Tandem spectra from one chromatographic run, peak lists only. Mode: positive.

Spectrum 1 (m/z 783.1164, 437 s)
184.074 54
355.321 8
579.527 34
579.550 11
641.550 100
723.525 12
758.551 5
759.627 13
760.598 8

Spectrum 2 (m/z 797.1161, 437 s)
184.073 97
788.610 100

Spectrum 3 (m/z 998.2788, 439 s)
221.078 1
223.054 1
266.989 1
267.006 1
281.048 7
297.078 4
299.056 1
341.011 5
355.067 24
359.021 1
371.100 21
429.084 17
445.117 16
503.109 9
519.131 4
963.249 10
998.280 100

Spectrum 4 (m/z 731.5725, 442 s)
184.072 7
307.279 2
308.301 2
337.279 2
338.276 10
339.278 6
340.284 4
392.287 3
393.295 3
394.299 3
589.543 5
590.554 44
731.571 100

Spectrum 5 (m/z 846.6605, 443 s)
184.073 73
788.607 100

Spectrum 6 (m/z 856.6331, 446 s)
184.073 15
761.496 1
796.632 5
798.624 19
856.632 100

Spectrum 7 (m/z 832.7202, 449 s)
184.072 100
185.076 14
773.648 4
774.649 53

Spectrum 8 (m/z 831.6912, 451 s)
184.072 29
773.645 19
831.685 100

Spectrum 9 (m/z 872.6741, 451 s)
184.073 26
814.622 100

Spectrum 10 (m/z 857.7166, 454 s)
184.073 22
799.659 100
857.708 16

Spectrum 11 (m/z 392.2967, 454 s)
149.023 100
150.027 49
167.037 16
271.943 15
280.164 12

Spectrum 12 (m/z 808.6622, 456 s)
184.072 51
262.253 13
264.268 8
610.581 8
625.508 9
628.593 51
749.503 16
750.611 6
790.651 100
799.664 5
800.664 6

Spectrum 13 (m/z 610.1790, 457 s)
147.066 2
221.085 11
266.999 8
281.050 12
285.008 3
313.273 4
326.963 3
337.271 2
355.069 53
400.983 8
415.035 4
489.063 2
575.502 7
610.178 100

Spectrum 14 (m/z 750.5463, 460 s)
88.114 14
184.072 9
750.552 100

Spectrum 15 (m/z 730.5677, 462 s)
307.298 3
338.208 3
339.287 58
392.288 23
589.549 19
712.536 4
730.565 100

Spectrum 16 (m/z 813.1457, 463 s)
184.072 100
795.657 4
813.155 5

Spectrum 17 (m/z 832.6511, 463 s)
184.073 9
386.261 6
517.850 1
612.617 3
630.594 3
630.635 4
691.590 2
774.624 14
774.669 4
792.558 8
803.116 10
832.657 100

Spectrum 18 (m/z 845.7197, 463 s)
184.072 23
787.659 100
845.710 17

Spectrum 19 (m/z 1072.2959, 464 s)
221.090 1
223.061 1
267.000 1
281.050 4
299.059 1
341.017 6
355.067 14
359.018 2
371.099 16
415.036 2
429.085 10
445.116 11
503.104 5
519.128 2
577.126 2
651.123 1
663.442 2
664.437 1
665.024 1
799.179 1
814.676 3
1021.231 1
1037.251 8
1037.286 3
1072.297 100

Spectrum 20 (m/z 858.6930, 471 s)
184.073 13
717.598 5
800.643 100

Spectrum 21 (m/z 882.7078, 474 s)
184.074 12
464.328 5
464.342 8
822.555 4
824.649 100

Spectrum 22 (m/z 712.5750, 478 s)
175.149 26
211.207 8
241.199 26
339.281 58
339.319 5
369.346 34
383.324 16
413.307 47
439.338 87
523.472 13
577.516 13
677.531 14
677.590 14
695.559 29
712.567 100

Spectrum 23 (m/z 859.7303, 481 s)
184.074 21
801.674 100
859.722 30

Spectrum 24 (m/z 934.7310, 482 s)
184.075 7
876.676 100
881.759 4
934.727 13

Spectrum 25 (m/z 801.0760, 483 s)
184.074 100
185.075 5
659.581 9
659.604 11

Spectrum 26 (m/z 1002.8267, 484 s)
149.023 14
167.033 4
279.159 8
313.272 12
339.289 11
391.282 100
577.512 74
595.522 6
612.549 43
1002.828 22

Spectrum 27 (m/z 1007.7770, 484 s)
413.265 61
617.507 100
1007.780 46

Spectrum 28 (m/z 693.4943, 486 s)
321.208 43
339.214 23
377.226 16
591.471 7
633.471 100

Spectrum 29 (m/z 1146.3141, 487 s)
223.062 1
267.002 2
281.051 3
285.003 1
297.079 1
299.062 1
341.017 3
355.066 12
359.028 1
369.118 1
371.100 13
415.025 1
429.084 12
445.117 10
500.431 1
503.105 4
519.133 2
577.114 1
651.132 1
815.209 2
835.144 1
835.658 2
848.676 1
889.226 1
1111.263 4
1111.293 3
1111.329 2
1146.312 100

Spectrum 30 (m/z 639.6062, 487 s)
339.287 26
340.290 29
603.528 6
604.532 100

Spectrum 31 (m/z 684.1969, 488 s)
147.066 1
207.032 2
221.084 6
267.000 2
281.051 3
295.102 1
341.017 20
355.069 16
359.025 4
400.983 3
429.087 33
684.197 100

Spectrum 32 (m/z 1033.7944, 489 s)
413.264 31
643.521 100
1033.796 36

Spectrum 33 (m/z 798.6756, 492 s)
250.251 5
264.267 24
391.282 5
600.604 16
618.612 52
636.626 7
780.659 100
798.667 51

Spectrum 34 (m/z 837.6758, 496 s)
654.609 13
778.601 26
837.673 100

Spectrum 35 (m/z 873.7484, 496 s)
184.073 18
815.692 100
873.742 12

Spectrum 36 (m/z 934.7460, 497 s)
184.073 9
816.702 18
876.675 100

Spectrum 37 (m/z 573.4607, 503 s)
59.063 30
415.267 3
573.462 100

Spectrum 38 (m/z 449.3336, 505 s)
59.063 100
449.338 70

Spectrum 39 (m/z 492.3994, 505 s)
102.128 100
307.108 11
363.161 27
363.173 8
401.035 8
419.229 26
475.286 27

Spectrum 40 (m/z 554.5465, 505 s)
223.063 7
270.277 7
270.293 2
281.052 8
282.043 5
298.310 2
311.292 11
355.075 6
371.092 27
554.551 100

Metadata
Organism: Homo sapiens
Sample: clinical group: control; material: plasma
Project: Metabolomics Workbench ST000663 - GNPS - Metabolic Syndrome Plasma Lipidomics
